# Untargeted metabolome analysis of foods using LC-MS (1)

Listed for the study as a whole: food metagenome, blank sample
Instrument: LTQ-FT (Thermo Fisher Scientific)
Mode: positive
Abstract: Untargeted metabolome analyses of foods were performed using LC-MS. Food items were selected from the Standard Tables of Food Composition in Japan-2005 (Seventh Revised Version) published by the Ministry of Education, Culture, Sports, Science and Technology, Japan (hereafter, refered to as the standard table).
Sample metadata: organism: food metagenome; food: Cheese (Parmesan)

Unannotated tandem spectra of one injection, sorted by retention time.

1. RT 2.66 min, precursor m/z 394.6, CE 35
119.3 100
255.4 73

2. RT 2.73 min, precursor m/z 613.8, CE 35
303.9 100

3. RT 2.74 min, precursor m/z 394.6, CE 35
393.4 100

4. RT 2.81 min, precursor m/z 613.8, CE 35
558.7 100

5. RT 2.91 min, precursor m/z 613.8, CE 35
367.9 100

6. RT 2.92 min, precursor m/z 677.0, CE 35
333.4 61
468.4 100

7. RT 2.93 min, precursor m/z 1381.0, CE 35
490.0 25
785.4 100
1346.0 58

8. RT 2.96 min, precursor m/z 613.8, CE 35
383.5 100

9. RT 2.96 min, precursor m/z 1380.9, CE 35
404.3 100

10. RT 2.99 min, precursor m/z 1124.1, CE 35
604.9 100

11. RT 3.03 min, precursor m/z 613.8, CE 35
275.4 100

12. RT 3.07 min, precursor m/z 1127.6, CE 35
536.5 36
923.9 100
1098.6 74

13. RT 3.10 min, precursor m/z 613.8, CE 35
351.5 100
521.0 64

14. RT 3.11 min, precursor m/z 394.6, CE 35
370.5 61
387.1 100

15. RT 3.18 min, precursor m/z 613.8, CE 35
397.2 100

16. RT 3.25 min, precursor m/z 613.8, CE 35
479.5 100

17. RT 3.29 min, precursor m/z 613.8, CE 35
213.0 83
586.2 100

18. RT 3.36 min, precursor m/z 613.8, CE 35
291.2 15
362.2 69
522.8 28
597.2 100

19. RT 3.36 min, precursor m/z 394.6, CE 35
293.1 100

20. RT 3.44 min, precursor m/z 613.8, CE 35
397.9 100

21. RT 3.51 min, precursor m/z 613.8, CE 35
571.5 100

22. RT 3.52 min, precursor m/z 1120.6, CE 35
666.2 100

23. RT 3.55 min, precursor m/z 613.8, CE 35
320.8 100

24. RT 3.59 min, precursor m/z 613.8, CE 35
238.7 100

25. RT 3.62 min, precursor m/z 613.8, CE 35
385.8 100

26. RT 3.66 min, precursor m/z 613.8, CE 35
418.7 100

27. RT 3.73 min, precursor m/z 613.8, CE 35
249.7 100

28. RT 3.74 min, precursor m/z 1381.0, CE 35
668.7 100

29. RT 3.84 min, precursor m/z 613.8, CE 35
290.2 66
295.8 100
409.9 20
573.2 44

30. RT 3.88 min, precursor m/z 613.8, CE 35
204.8 100

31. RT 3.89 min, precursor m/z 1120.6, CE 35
458.9 100
679.7 87
897.7 51

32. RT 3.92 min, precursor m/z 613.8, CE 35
208.0 100

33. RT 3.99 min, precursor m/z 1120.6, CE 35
364.0 96
614.7 100

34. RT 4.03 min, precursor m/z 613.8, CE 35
247.4 100
250.1 21

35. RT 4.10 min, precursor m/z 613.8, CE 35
270.4 100
526.2 55

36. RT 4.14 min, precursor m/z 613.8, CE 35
403.5 100

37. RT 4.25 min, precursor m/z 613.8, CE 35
239.9 80
547.2 100

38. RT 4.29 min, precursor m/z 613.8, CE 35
211.7 100
402.7 93
541.5 42

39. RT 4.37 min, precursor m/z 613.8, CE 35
531.1 100

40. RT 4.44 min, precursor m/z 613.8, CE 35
413.7 100

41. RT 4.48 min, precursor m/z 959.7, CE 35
308.9 53
402.4 100
907.5 60

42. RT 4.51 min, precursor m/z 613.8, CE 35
396.0 76
427.2 100
497.2 64

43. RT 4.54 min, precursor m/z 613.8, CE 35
380.8 100

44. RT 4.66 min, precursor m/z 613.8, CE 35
464.1 100

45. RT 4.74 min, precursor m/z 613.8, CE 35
301.5 100

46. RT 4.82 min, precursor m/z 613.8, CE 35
355.3 100

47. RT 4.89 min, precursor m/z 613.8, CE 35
306.5 100

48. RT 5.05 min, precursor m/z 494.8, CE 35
404.9 1
452.2 1
453.8 100
470.3 1
471.5 7
477.3 1

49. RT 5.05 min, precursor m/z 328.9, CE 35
287.8 100
305.7 1

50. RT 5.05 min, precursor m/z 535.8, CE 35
187.0 5
213.1 7
377.0 5
389.1 4
407.0 19
408.7 5
461.8 9
462.7 63
475.1 10
481.0 4
493.0 14
493.9 4
494.8 70
507.5 6
511.7 6
513.1 9
514.2 51
515.5 45
516.9 10
518.0 13
520.0 100
521.5 32
523.5 22
526.4 7
528.9 24

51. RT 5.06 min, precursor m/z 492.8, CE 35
364.1 31
432.2 46
443.3 12
451.9 72
469.7 35
470.4 100
471.8 46
474.9 41
484.9 45
